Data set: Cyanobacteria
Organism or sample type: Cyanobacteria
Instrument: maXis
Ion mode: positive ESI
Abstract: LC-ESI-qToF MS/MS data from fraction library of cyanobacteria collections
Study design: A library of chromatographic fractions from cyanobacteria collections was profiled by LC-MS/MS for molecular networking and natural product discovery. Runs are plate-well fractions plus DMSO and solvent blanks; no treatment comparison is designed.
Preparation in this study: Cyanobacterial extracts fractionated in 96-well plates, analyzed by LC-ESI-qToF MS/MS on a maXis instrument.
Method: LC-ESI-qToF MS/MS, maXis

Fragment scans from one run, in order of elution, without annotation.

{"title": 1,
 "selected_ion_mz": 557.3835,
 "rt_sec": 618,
 "mz": [113.096,135.007,158.973,192.998,220.939,277.100,371.216,411.264,477.392,517.229,519.957,555.291,555.391,555.877],
 "height": [0.500,0.468,0.553,0.553,0.458,1.000,0.458,0.468,0.468,0.458,0.543,0.458,0.596,0.489]}

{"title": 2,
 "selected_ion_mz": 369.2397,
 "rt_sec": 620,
 "mz": [158.969,173.075,201.084,232.991,243.054,283.259,286.254,293.194,297.129,298.365,301.184,323.094,367.234,367.301],
 "height": [0.805,0.561,0.756,0.634,0.549,0.793,0.549,0.659,0.671,0.610,0.585,0.622,0.988,1.000]}

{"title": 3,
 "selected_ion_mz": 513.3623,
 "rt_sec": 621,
 "mz": [136.113,221.115,226.948,226.973,242.942,306.892,401.253,455.115,471.102,471.801,473.103,510.544,510.848,511.364],
 "height": [0.468,0.436,0.872,0.479,0.479,0.574,0.479,0.457,0.776,0.447,0.681,0.745,1.000,0.638]}

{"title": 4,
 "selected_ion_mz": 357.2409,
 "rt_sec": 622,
 "mz": [151.078,196.132,220.932,270.120,288.919,290.937,298.139,314.191,315.164,336.961,354.651,355.165,355.242,355.285],
 "height": [0.473,0.374,0.565,0.374,1.000,0.374,0.443,0.802,0.756,0.382,0.527,0.382,0.443,0.527]}

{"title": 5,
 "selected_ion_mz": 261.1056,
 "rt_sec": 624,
 "mz": [107.975,124.850,155.071,186.051,186.103,200.983,205.776,208.137,229.824,237.082,255.835,259.114,259.217,259.289],
 "height": [0.737,0.500,0.639,0.570,0.639,0.500,0.709,0.778,0.681,0.486,0.625,0.653,0.834,1.000]}

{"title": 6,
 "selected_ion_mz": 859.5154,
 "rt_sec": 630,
 "mz": [121.103,153.097,158.963,226.953,295.164,349.167,369.268,408.158,408.906,441.297,442.299,534.059,583.891,859.522],
 "height": [0.069,0.069,0.058,0.177,0.052,0.055,0.057,0.057,0.052,1.000,0.224,0.054,0.076,0.167]}

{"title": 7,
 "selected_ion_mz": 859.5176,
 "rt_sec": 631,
 "mz": [226.953,288.925,315.154,439.287,441.297,442.300,443.299,444.317,503.912,566.902,719.854,793.566,857.171,857.576],
 "height": [0.101,0.044,0.034,0.037,1.000,0.199,0.066,0.034,0.047,0.038,0.052,0.041,0.040,0.040]}

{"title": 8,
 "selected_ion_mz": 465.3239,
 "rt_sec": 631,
 "mz": [150.128,161.131,243.939,266.092,289.198,327.930,331.174,335.115,427.296,449.343,463.295,463.366,463.396,463.780],
 "height": [0.410,0.385,0.475,0.369,0.344,0.369,0.352,0.410,0.689,0.361,1.000,0.508,0.393,0.844]}

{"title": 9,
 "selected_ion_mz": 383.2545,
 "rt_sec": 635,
 "mz": [107.087,149.178,172.113,248.049,268.842,277.180,301.982,322.872,331.779,356.012,363.102,364.062,381.223,381.309],
 "height": [0.641,0.615,0.462,0.487,0.526,0.474,0.705,0.513,0.526,0.487,0.551,0.474,1.000,0.654]}

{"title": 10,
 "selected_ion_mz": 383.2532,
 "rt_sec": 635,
 "mz": [142.085,144.080,175.967,177.960,226.952,232.972,245.791,316.953,341.152,363.144,363.315,381.228,381.294,381.331],
 "height": [0.611,0.653,0.792,0.611,0.584,0.667,0.584,0.653,0.611,0.681,0.611,0.653,1.000,0.833]}

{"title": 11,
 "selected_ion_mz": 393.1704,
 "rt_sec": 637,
 "mz": [122.095,149.020,158.963,227.207,281.170,305.154,306.940,336.204,380.176,390.253,391.176,391.214,391.275,391.314],
 "height": [0.587,0.747,0.560,0.573,0.506,0.573,0.520,0.493,0.613,1.000,0.573,0.520,0.493,0.520]}

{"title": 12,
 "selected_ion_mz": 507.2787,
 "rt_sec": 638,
 "mz": [126.969,184.888,306.899,370.327,371.163,413.296,436.228,437.244,441.295,442.298,472.102,504.354,505.330,505.393],
 "height": [0.102,0.084,0.084,0.085,0.090,0.087,0.084,0.133,1.000,0.123,0.111,0.102,0.208,0.101]}

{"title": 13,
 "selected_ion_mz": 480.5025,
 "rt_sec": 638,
 "mz": [121.099,219.125,226.959,265.320,315.202,336.194,439.291,441.298,441.361,442.299,443.306,444.271,478.313,478.433],
 "height": [0.031,0.034,0.030,0.035,0.037,0.034,0.035,1.000,0.035,0.241,0.043,0.030,0.045,0.039]}

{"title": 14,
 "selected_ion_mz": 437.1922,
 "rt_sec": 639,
 "mz": [108.082,109.103,124.937,141.174,206.056,216.924,243.287,263.247,270.326,320.863,371.169,434.291,435.195,435.290],
 "height": [0.165,0.155,0.182,0.172,0.179,0.148,0.151,0.155,0.192,0.158,0.168,1.000,0.179,0.701]}

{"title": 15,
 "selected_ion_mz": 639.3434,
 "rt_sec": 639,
 "mz": [153.093,226.950,259.284,265.963,283.263,311.293,381.143,381.233,393.211,441.300,498.295,570.342,598.395,637.396],
 "height": [0.435,0.739,0.487,0.496,1.000,0.617,0.426,0.426,0.487,0.426,0.426,0.696,0.452,0.817]}

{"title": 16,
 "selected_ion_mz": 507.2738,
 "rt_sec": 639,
 "mz": [275.160,288.153,288.923,303.974,371.166,437.234,439.165,441.295,442.300,445.328,478.211,504.276,504.304,505.331],
 "height": [0.179,0.104,0.165,0.104,0.141,0.131,0.093,1.000,0.206,0.106,0.093,0.116,0.131,0.125]}

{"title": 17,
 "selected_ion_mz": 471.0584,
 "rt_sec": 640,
 "mz": [116.052,119.084,172.117,173.115,265.960,268.017,329.128,406.300,427.283,429.361,468.793,469.284,469.324,469.383],
 "height": [1.000,0.407,0.907,0.369,0.508,0.515,0.423,0.369,0.461,0.400,0.454,0.562,0.423,0.754]}

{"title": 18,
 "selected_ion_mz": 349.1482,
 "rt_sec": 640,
 "mz": [160.130,197.974,214.117,218.175,288.921,301.917,325.280,347.159,347.253,347.326],
 "height": [0.714,0.635,0.572,0.699,0.683,0.667,0.699,0.651,1.000,0.619]}

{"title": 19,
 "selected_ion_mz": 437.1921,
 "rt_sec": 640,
 "mz": [145.107,182.975,226.971,245.811,257.231,309.075,320.859,368.966,371.166,374.260,381.182,384.273,434.285,435.294],
 "height": [0.309,0.419,0.338,0.441,0.346,0.449,0.375,0.353,1.000,0.463,0.375,0.404,0.838,0.493]}

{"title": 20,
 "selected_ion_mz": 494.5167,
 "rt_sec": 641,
 "mz": [111.109,193.136,219.119,226.952,227.070,240.270,243.147,270.974,288.919,294.952,296.807,337.312,455.122,491.400],
 "height": [0.201,0.215,0.177,1.000,0.170,0.181,0.187,0.170,0.323,0.167,0.288,0.198,0.243,0.236]}

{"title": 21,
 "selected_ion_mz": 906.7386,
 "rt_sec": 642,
 "mz": [226.951,283.270,362.921,430.917,441.297,442.298,443.301,560.877,566.897,634.896,702.854,770.836,903.571,904.579],
 "height": [0.477,0.160,0.158,0.144,1.000,0.591,0.132,0.103,0.154,0.128,0.206,0.109,0.126,0.208]}

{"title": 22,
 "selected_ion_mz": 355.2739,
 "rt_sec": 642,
 "mz": [158.082,186.119,195.105,203.098,213.139,227.028,227.153,241.168,271.118,284.223,288.923,298.239,341.752,353.148],
 "height": [0.306,0.335,0.282,0.306,0.459,0.323,1.000,0.429,0.347,0.659,0.470,0.823,0.282,0.335]}

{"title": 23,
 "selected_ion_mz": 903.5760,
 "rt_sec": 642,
 "mz": [158.964,175.954,226.952,243.943,288.920,362.921,430.933,441.296,442.298,443.296,480.555,483.337,483.556,628.995],
 "height": [0.046,0.053,0.107,0.046,0.074,0.099,0.047,1.000,0.233,0.073,0.095,0.048,0.050,0.049]}

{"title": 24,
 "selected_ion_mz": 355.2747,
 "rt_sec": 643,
 "mz": [171.086,184.102,213.141,227.153,228.159,242.182,270.218,283.218,284.221,285.229,288.923,298.240,299.244,312.337],
 "height": [0.187,0.215,0.238,0.605,0.289,0.371,0.203,0.207,0.691,0.231,0.238,1.000,0.422,0.187]}

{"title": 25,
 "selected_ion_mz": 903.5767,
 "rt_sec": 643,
 "mz": [158.964,226.952,294.194,297.120,311.299,441.299,442.301,478.668,478.872,480.548,481.554,483.346,634.874,903.570],
 "height": [0.110,0.359,0.060,0.067,0.076,1.000,0.195,0.070,0.061,0.135,0.110,0.083,0.070,0.162]}

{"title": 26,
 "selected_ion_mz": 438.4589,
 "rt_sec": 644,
 "mz": [192.142,214.256,217.226,242.280,243.940,286.763,315.155,352.896,371.163,372.163,405.221,435.292,436.297,436.357],
 "height": [0.278,0.371,0.284,0.371,0.258,0.268,1.000,0.258,0.753,0.340,0.253,0.763,0.412,0.340]}

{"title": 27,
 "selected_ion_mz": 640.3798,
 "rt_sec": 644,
 "mz": [107.964,159.969,218.928,226.950,287.971,423.906,457.359,483.348,501.440,532.915,569.311,573.406,606.399,619.464],
 "height": [0.571,0.505,0.604,1.000,0.604,0.516,0.714,0.527,0.582,0.703,0.549,0.714,0.516,0.549]}

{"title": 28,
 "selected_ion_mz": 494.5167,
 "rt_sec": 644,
 "mz": [158.966,164.110,226.955,270.152,323.115,335.275,350.910,358.148,362.927,375.234,473.288,479.242,491.372,492.413],
 "height": [0.565,0.495,1.000,0.475,0.555,0.525,0.505,0.465,1.000,0.515,0.525,0.495,0.495,0.585]}

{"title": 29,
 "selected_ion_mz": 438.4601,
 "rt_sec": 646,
 "mz": [214.254,220.931,233.985,315.163,356.914,371.162,372.164,375.268,387.337,389.184,400.317,424.792,435.284,436.303],
 "height": [0.402,0.828,0.500,0.484,0.434,0.475,0.672,0.443,0.443,0.467,0.443,0.418,1.000,0.418]}

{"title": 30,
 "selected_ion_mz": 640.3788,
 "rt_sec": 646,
 "mz": [145.118,225.110,226.949,231.142,272.197,284.263,311.288,336.928,430.941,441.289,506.945,592.756,637.957,638.680],
 "height": [0.521,0.587,0.815,0.598,0.630,0.750,1.000,0.793,0.772,0.706,0.587,0.685,0.804,0.663]}

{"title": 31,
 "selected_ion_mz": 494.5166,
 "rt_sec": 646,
 "mz": [120.991,220.940,226.950,235.134,270.312,288.925,294.949,300.363,357.144,453.294,455.313,456.314,463.516,489.816],
 "height": [0.461,1.000,0.913,0.382,0.835,0.809,0.539,0.443,0.617,0.487,0.557,0.400,0.409,0.382]}

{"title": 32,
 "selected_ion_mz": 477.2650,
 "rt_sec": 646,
 "mz": [141.131,195.121,237.122,270.312,337.150,371.170,411.325,414.710,441.259,459.272,460.300,474.106,475.097,475.376],
 "height": [0.319,0.313,0.341,0.276,0.330,0.281,0.276,0.265,0.281,0.497,0.286,0.416,1.000,0.281]}

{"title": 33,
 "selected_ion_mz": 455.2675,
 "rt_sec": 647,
 "mz": [141.124,184.893,235.174,315.173,317.967,320.745,320.862,340.319,371.184,413.264,414.274,452.808,453.208,453.300],
 "height": [0.388,0.381,0.374,0.360,0.432,0.403,0.367,0.453,0.432,1.000,0.460,0.374,0.576,0.554]}

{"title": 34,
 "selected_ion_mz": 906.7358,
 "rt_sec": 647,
 "mz": [226.953,227.953,315.151,362.924,430.919,441.297,442.298,443.300,485.356,634.879,770.836,770.872,903.568,904.553],
 "height": [0.299,0.155,0.093,0.190,0.085,1.000,0.414,0.095,0.114,0.100,0.091,0.169,0.103,0.112]}

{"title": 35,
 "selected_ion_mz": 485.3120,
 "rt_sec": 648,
 "mz": [216.917,281.197,416.251,426.360,441.295,442.299,443.258,443.307,444.318,482.267,482.557,483.234,483.338,483.378],
 "height": [0.083,0.079,0.082,0.088,1.000,0.365,0.095,0.130,0.084,0.100,0.090,0.079,0.090,0.255]}

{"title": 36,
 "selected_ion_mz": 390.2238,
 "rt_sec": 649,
 "mz": [149.026,150.130,166.084,167.037,175.131,200.954,214.965,228.078,252.874,274.193,289.019,333.285,349.268,351.167],
 "height": [0.667,0.513,0.552,0.564,0.539,0.833,0.769,0.782,0.526,0.628,0.539,0.526,0.577,1.000]}

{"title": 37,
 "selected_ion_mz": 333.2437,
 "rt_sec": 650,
 "mz": [158.973,178.223,215.108,249.075,251.167,256.137,260.255,286.813,297.184,301.173,330.270,331.090,331.184,331.213],
 "height": [0.241,0.241,0.262,0.246,0.278,0.305,0.310,0.224,0.257,0.224,0.321,0.481,0.283,1.000]}

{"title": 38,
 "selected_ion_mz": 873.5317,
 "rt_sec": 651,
 "mz": [158.961,226.950,315.156,430.383,430.920,441.299,442.299,443.302,455.310,456.310,592.256,593.277,869.571,873.527],
 "height": [0.105,0.210,0.162,0.139,0.118,0.975,0.391,0.153,1.000,0.405,0.139,0.120,0.120,0.107]}

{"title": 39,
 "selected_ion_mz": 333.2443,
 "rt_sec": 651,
 "mz": [129.987,159.968,197.972,216.192,237.048,259.088,264.966,265.955,283.044,285.144,330.767,331.102,331.208,331.267],
 "height": [0.517,0.667,0.931,0.736,0.529,0.563,0.506,0.552,0.460,0.529,0.517,0.793,1.000,0.552]}

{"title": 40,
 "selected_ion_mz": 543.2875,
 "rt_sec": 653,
 "mz": [122.102,123.099,252.896,265.141,267.092,268.095,272.236,359.128,375.256,458.943,497.417,510.344,540.354,541.417],
 "height": [0.567,0.841,0.478,0.522,1.000,0.691,0.513,0.443,0.496,0.487,0.522,0.460,0.593,0.673]}

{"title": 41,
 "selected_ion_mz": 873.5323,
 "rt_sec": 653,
 "mz": [226.951,283.266,430.911,438.499,439.501,441.298,442.301,455.313,456.314,533.256,566.905,593.279,594.279,871.574],
 "height": [0.126,0.126,0.139,0.188,0.113,1.000,0.270,0.724,0.334,0.103,0.123,0.223,0.142,0.100]}

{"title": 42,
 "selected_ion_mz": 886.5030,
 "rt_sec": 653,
 "mz": [171.026,226.949,438.075,441.284,455.311,456.312,476.089,533.256,534.252,606.281,607.290,608.291,751.546,884.555],
 "height": [0.123,0.308,0.115,0.148,1.000,0.346,0.113,0.551,0.261,0.269,0.686,0.395,0.121,0.140]}

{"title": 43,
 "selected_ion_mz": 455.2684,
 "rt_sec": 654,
 "mz": [142.090,171.005,285.222,297.267,317.212,320.883,371.159,373.175,388.779,409.336,413.260,420.247,452.324,453.219],
 "height": [0.829,0.843,0.900,0.714,0.757,0.700,1.000,0.800,0.800,0.743,0.871,0.700,0.843,0.857]}

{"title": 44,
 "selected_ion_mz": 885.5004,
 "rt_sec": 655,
 "mz": [226.951,227.955,447.905,455.313,456.315,457.263,494.560,533.254,534.265,535.270,606.280,607.290,608.292,883.561],
 "height": [0.103,0.088,0.095,1.000,0.452,0.139,0.103,0.254,0.087,0.090,0.214,0.463,0.309,0.105]}

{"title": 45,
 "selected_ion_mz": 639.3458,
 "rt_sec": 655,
 "mz": [115.109,135.081,177.117,226.953,229.086,250.963,263.124,283.261,311.295,359.747,424.890,455.318,510.185,569.307],
 "height": [0.528,0.537,0.462,0.660,0.557,0.509,0.462,1.000,0.717,0.490,0.472,0.472,0.528,0.472]}

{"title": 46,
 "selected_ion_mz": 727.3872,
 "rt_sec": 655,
 "mz": [125.139,186.140,200.117,201.124,226.952,252.872,275.170,288.920,320.228,547.269,685.432,691.689,724.434,725.516],
 "height": [0.651,0.603,0.856,0.590,0.988,0.603,0.603,0.615,0.687,0.687,1.000,0.699,0.723,0.916]}

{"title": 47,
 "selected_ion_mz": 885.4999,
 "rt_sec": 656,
 "mz": [226.953,329.163,453.151,455.312,456.315,457.324,494.565,533.251,534.253,606.284,607.289,608.296,609.293,883.574],
 "height": [0.132,0.072,0.068,1.000,0.165,0.068,0.099,0.281,0.106,0.215,0.398,0.181,0.089,0.101]}

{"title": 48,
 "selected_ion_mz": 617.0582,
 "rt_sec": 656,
 "mz": [185.874,226.952,282.961,284.060,297.083,356.067,357.067,417.258,485.351,584.066,609.430,614.349,614.417,615.440],
 "height": [0.526,0.732,0.526,0.536,0.670,0.536,0.784,0.536,0.557,0.567,0.526,1.000,0.557,0.680]}

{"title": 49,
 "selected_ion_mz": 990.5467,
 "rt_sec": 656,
 "mz": [158.962,226.951,243.941,439.497,531.243,559.233,590.250,591.257,592.257,713.339,719.855,869.555,870.564,871.552],
 "height": [0.137,0.437,0.148,0.112,0.168,0.216,0.207,1.000,0.294,0.119,0.127,0.562,0.241,0.208]}

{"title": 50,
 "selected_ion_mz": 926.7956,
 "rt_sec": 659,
 "mz": [226.952,403.283,455.306,491.421,493.346,494.568,495.573,496.573,591.260,657.542,720.849,885.007,906.567,925.286],
 "height": [0.277,0.135,0.128,0.093,0.100,1.000,0.463,0.126,0.093,0.123,0.100,0.096,0.151,0.096]}

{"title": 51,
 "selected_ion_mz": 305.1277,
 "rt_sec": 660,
 "mz": [158.971,172.097,193.053,197.931,219.990,222.906,236.910,244.085,247.060,303.108,303.143],
 "height": [0.560,0.360,0.390,0.360,0.450,0.400,0.380,0.350,0.460,1.000,0.330]}

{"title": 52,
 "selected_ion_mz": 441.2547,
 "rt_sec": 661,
 "mz": [158.916,242.181,270.239,288.834,363.219,371.047,372.056,438.099,438.365,439.112,439.204,439.370],
 "height": [0.025,0.020,0.022,0.037,0.020,0.061,0.035,0.041,1.000,0.049,0.023,0.802]}

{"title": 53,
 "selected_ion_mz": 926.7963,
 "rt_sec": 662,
 "mz": [175.906,180.023,226.880,370.303,494.409,495.410,496.417,758.625,860.281,905.292,906.289,922.719,923.331,924.290],
 "height": [0.100,0.115,0.237,0.094,1.000,0.368,0.094,0.105,0.096,0.119,0.103,0.189,0.103,0.120]}

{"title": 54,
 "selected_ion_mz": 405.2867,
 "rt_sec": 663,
 "mz": [172.010,226.818,262.989,263.990,319.010,330.962,333.025,334.029,335.031,335.319,336.035,361.961,402.099,402.904],
 "height": [0.145,0.071,0.597,0.115,0.092,0.067,0.096,1.000,0.278,0.068,0.101,0.068,0.101,0.141]}

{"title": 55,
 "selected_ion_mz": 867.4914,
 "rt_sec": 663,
 "mz": [226.809,270.806,273.017,294.940,362.964,438.230,455.024,494.252,532.908,592.902,596.005,833.032,849.025,864.983],
 "height": [0.252,0.172,0.178,0.264,0.373,1.000,0.707,0.395,0.210,0.239,0.178,0.182,0.274,0.182]}

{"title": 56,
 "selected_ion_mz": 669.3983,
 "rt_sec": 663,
 "mz": [158.866,226.806,283.084,311.098,312.100,326.996,394.664,455.868,515.573,532.543,623.025,666.536,666.987,667.093],
 "height": [0.435,1.000,0.760,0.445,0.463,0.236,0.273,0.264,0.273,0.310,0.384,0.301,0.491,0.269]}

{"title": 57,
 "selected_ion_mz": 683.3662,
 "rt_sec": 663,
 "mz": [164.815,226.807,232.765,232.835,243.778,270.999,274.943,274.993,286.768,297.092,515.573,648.013,679.666,680.041],
 "height": [0.505,0.705,0.495,0.515,0.495,0.484,0.515,0.579,0.568,1.000,0.505,0.579,0.495,0.621]}

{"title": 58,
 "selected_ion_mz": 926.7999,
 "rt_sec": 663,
 "mz": [226.807,428.921,494.256,495.255,496.259,505.216,789.509,793.096,872.015,905.014,906.021,923.001,924.004,925.019],
 "height": [0.151,0.071,1.000,0.393,0.094,0.065,0.079,0.058,0.058,0.129,0.158,0.137,0.060,0.125]}

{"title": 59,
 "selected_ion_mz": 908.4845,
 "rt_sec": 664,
 "mz": [106.983,155.011,226.808,243.785,350.084,494.250,495.256,514.027,538.904,540.871,566.525,702.430,891.000,892.992],
 "height": [0.116,0.101,0.454,0.099,0.133,1.000,0.163,0.095,0.133,0.114,0.195,0.112,0.110,0.106]}

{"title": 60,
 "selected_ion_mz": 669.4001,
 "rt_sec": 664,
 "mz": [150.031,159.025,226.809,242.767,243.031,283.084,311.101,356.983,523.087,662.485,665.023,666.025,666.986,667.069],
 "height": [0.341,0.377,0.365,0.443,0.347,1.000,0.611,0.323,0.311,0.323,0.503,0.389,0.683,0.856]}

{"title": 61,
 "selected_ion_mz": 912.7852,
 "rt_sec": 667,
 "mz": [122.038,182.951,226.810,243.975,281.941,288.738,294.910,480.244,494.254,495.256,496.257,779.060,893.049,909.087],
 "height": [0.078,0.083,0.266,0.084,0.078,0.178,0.084,0.097,1.000,0.442,0.130,0.089,0.111,0.080]}

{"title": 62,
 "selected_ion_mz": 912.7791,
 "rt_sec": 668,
 "mz": [139.036,226.808,445.792,494.251,495.257,496.265,539.902,657.380,827.718,908.996,909.071,910.079,911.010,911.077],
 "height": [0.076,0.126,0.081,1.000,0.195,0.159,0.081,0.101,0.084,0.098,0.104,0.133,0.085,0.090]}

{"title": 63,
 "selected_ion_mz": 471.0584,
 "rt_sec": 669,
 "mz": [115.978,160.011,172.010,172.969,180.784,197.062,226.809,265.799,329.971,401.033,402.911,440.986,468.952,469.031],
 "height": [0.123,0.095,0.210,0.089,0.093,0.097,0.091,0.093,0.093,0.131,0.097,0.095,0.191,1.000]}

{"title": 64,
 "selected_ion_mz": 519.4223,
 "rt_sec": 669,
 "mz": [142.858,158.863,163.043,170.991,229.972,250.890,284.109,312.678,320.657,380.069,452.041,502.986,517.052,517.131],
 "height": [0.578,0.814,0.519,0.519,0.510,0.627,0.588,0.481,0.519,0.578,0.578,0.588,1.000,0.716]}

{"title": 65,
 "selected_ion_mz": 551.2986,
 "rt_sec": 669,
 "mz": [202.973,208.889,209.887,260.843,265.794,294.868,362.935,440.935,480.965,496.964,497.966,548.001,549.029,549.074],
 "height": [0.073,0.102,0.086,0.055,0.071,0.080,0.063,0.144,0.066,1.000,0.311,0.065,0.110,0.126]}

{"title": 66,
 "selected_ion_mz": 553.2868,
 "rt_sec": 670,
 "mz": [208.890,252.889,278.104,282.876,298.165,440.939,441.940,496.964,497.967,498.966,550.040,550.284,551.009,551.287],
 "height": [0.122,0.061,0.054,0.061,0.052,0.167,0.069,1.000,0.343,0.068,0.052,0.236,0.176,0.072]}

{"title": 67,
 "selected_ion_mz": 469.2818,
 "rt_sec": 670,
 "mz": [166.986,172.008,181.008,265.792,268.784,350.904,395.930,406.493,466.051,466.241,466.529,466.955,467.019,467.239],
 "height": [0.585,0.783,0.556,0.500,0.547,0.472,0.500,0.519,0.632,1.000,0.849,0.990,0.519,0.679]}

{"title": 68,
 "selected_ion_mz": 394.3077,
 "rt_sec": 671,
 "mz": [111.050,134.012,148.937,158.864,169.980,222.953,226.811,250.000,291.270,305.717,322.048,323.056,336.063,355.023],
 "height": [0.146,1.000,0.146,0.276,0.146,0.151,0.193,0.151,0.149,0.168,0.840,0.501,0.151,0.146]}

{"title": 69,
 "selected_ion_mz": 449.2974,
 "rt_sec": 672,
 "mz": [148.932,170.975,186.959,194.960,210.937,211.947,212.958,220.957,224.950,226.808,252.966,408.075,446.990,447.052],
 "height": [1.000,0.384,0.734,0.359,0.527,0.350,0.367,0.502,0.477,0.536,0.646,0.350,0.434,0.363]}

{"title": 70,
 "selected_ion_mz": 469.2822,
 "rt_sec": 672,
 "mz": [61.903,110.934,170.898,172.008,178.930,265.792,292.959,329.970,427.019,466.072,466.237,466.956,467.079,467.239],
 "height": [0.750,0.595,0.631,0.941,0.572,0.572,0.619,0.667,0.762,0.631,0.833,0.786,1.000,0.667]}

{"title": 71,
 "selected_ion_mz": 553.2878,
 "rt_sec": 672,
 "mz": [243.796,254.126,265.794,278.109,282.138,306.051,496.969,497.970,511.951,534.195,550.283,551.009,551.276,551.482],
 "height": [0.115,0.162,0.141,0.245,0.169,0.106,0.450,0.221,0.110,0.108,0.546,1.000,0.154,0.138]}

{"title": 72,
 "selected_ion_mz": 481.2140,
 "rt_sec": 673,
 "mz": [172.000,224.980,229.053,229.797,274.990,277.925,288.742,337.410,346.944,441.020,442.020,443.012,478.938,479.055],
 "height": [0.233,0.197,0.193,0.197,0.224,0.238,0.193,0.224,0.215,1.000,0.946,0.300,0.314,0.242]}

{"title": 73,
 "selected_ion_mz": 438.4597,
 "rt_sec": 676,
 "mz": [119.088,135.006,180.109,236.993,281.180,302.217,321.158,355.142,357.149,369.152,371.164,435.293,436.294,436.457],
 "height": [0.324,0.496,0.367,0.295,0.309,0.360,0.331,0.316,0.331,0.331,1.000,0.590,0.309,0.316]}

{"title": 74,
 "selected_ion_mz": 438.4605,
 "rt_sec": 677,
 "mz": [129.989,150.013,172.113,175.170,184.885,201.106,243.966,253.104,300.966,358.151,371.158,389.178,396.420,435.339],
 "height": [0.333,0.341,0.349,0.452,0.405,0.405,0.420,0.349,0.357,0.341,1.000,0.357,0.325,0.373]}

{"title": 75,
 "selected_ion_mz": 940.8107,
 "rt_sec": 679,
 "mz": [206.884,226.951,288.922,294.940,362.930,423.332,494.565,495.567,496.572,604.527,675.498,702.933,771.484,937.917],
 "height": [0.065,0.071,0.114,0.065,0.160,0.071,1.000,0.337,0.142,0.072,0.065,0.081,0.069,0.075]}

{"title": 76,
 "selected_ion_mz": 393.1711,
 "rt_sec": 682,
 "mz": [103.040,132.989,158.968,175.945,213.142,226.956,228.962,243.945,259.924,288.923,300.189,327.939,390.259,391.264],
 "height": [0.397,0.359,0.328,0.321,0.313,0.359,0.374,0.443,0.328,0.305,0.389,0.542,1.000,0.618]}

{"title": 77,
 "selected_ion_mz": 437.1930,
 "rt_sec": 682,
 "mz": [149.023,214.964,270.315,290.149,352.114,357.150,371.164,375.267,434.287,434.765,435.135,435.218,435.290,435.341],
 "height": [0.157,0.166,0.139,0.163,0.145,0.133,0.349,0.207,1.000,0.183,0.139,0.166,0.384,0.331]}

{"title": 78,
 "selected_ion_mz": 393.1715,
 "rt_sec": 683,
 "mz": [102.974,142.940,150.032,172.113,176.965,222.115,226.945,233.072,295.156,358.242,372.263,390.265,391.188,391.254],
 "height": [0.570,0.523,0.500,0.593,0.593,0.593,1.000,0.570,0.605,0.570,0.512,0.768,0.616,0.535]}

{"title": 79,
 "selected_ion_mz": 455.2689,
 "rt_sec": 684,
 "mz": [171.140,209.203,218.915,240.096,295.187,317.083,352.282,372.169,390.253,412.357,452.520,453.222,453.323,453.522],
 "height": [0.138,0.160,0.156,0.169,0.132,0.147,0.175,0.138,0.141,0.156,1.000,0.218,0.233,0.368]}

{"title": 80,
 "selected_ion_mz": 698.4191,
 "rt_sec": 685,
 "mz": [158.962,226.951,270.971,288.919,362.924,421.187,430.924,498.903,566.891,628.924,695.486,696.452,696.509,696.804],
 "height": [0.292,1.000,0.277,0.381,0.331,0.235,0.462,0.315,0.346,0.227,0.354,0.269,0.350,0.346]}

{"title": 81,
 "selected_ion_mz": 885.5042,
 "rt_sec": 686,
 "mz": [226.950,362.917,441.294,442.299,447.899,469.330,495.562,506.253,533.252,535.272,606.281,607.292,608.290,883.546],
 "height": [0.148,0.099,0.093,0.079,0.075,0.071,0.078,0.073,0.307,0.083,0.269,1.000,0.241,0.082]}

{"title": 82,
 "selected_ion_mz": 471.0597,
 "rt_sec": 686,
 "mz": [150.125,172.113,191.068,226.155,268.029,271.080,337.139,357.887,387.359,432.254,467.782,469.276,469.327,469.369],
 "height": [0.124,0.655,0.505,0.106,0.115,0.124,0.136,0.127,0.113,0.115,0.122,0.317,0.932,1.000]}

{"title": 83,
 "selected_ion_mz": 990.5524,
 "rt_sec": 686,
 "mz": [226.951,430.917,498.899,531.235,559.231,583.877,591.258,592.259,593.267,647.491,719.846,869.556,870.556,871.554],
 "height": [0.167,0.078,0.077,0.121,0.158,0.086,1.000,0.416,0.203,0.084,0.088,0.508,0.497,0.187]}

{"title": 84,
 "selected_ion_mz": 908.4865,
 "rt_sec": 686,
 "mz": [226.950,362.928,430.912,494.564,506.402,675.437,770.855,858.545,890.557,891.571,892.569,903.585,904.587,905.564],
 "height": [0.248,0.170,0.166,1.000,0.170,0.173,0.151,0.147,0.409,0.267,0.370,0.147,0.230,0.189]}

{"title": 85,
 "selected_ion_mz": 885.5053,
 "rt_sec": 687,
 "mz": [441.292,494.564,496.566,533.251,534.256,606.281,607.291,608.298,609.301,881.608,881.651,882.591,882.821,883.569],
 "height": [0.309,0.258,0.150,0.618,0.304,0.579,1.000,0.398,0.146,0.171,0.175,0.148,0.148,0.178]}

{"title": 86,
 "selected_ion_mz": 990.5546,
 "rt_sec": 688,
 "mz": [226.953,243.946,379.911,515.246,531.241,532.237,559.231,591.259,592.264,593.284,869.553,870.558,871.561,872.568],
 "height": [0.114,0.096,0.080,0.077,0.244,0.087,0.157,1.000,0.309,0.159,0.550,0.249,0.151,0.077]}

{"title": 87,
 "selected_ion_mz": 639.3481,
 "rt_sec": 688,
 "mz": [136.117,150.977,166.093,179.031,249.165,291.152,311.291,362.930,415.247,534.820,547.406,607.437,608.438,637.420],
 "height": [0.761,0.391,0.370,0.370,0.406,0.406,0.609,0.594,0.377,0.370,0.580,1.000,0.565,0.406]}

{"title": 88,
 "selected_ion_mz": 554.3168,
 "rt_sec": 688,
 "mz": [165.125,197.974,232.131,310.007,371.272,508.546,509.541,510.554,524.872,550.628,551.353,551.632,552.356,552.607],
 "height": [0.384,0.256,0.221,0.232,0.244,0.632,0.481,0.248,0.240,0.314,1.000,0.554,0.717,0.977]}

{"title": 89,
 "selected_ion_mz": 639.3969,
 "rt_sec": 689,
 "mz": [228.958,311.284,353.207,469.323,470.327,565.455,569.322,581.411,607.433,608.437,621.447,637.424,637.456,639.402],
 "height": [0.186,0.160,0.412,0.140,0.192,0.162,0.148,0.144,0.406,0.308,0.266,0.192,0.224,1.000]}

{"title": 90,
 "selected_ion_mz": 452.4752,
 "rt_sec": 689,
 "mz": [122.096,132.996,137.094,171.007,229.278,245.133,293.190,314.999,373.126,385.184,388.186,392.238,413.270,450.231],
 "height": [0.736,0.647,0.736,0.662,0.706,0.853,0.647,0.632,0.721,1.000,0.736,0.632,0.868,0.706]}

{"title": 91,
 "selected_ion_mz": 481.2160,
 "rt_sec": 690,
 "mz": [226.954,237.139,256.267,262.910,268.304,269.134,286.024,315.162,343.264,387.214,395.896,418.298,441.299,442.302],
 "height": [0.262,0.227,0.201,0.205,0.197,0.192,0.201,0.253,0.210,0.192,0.210,0.197,1.000,0.620]}
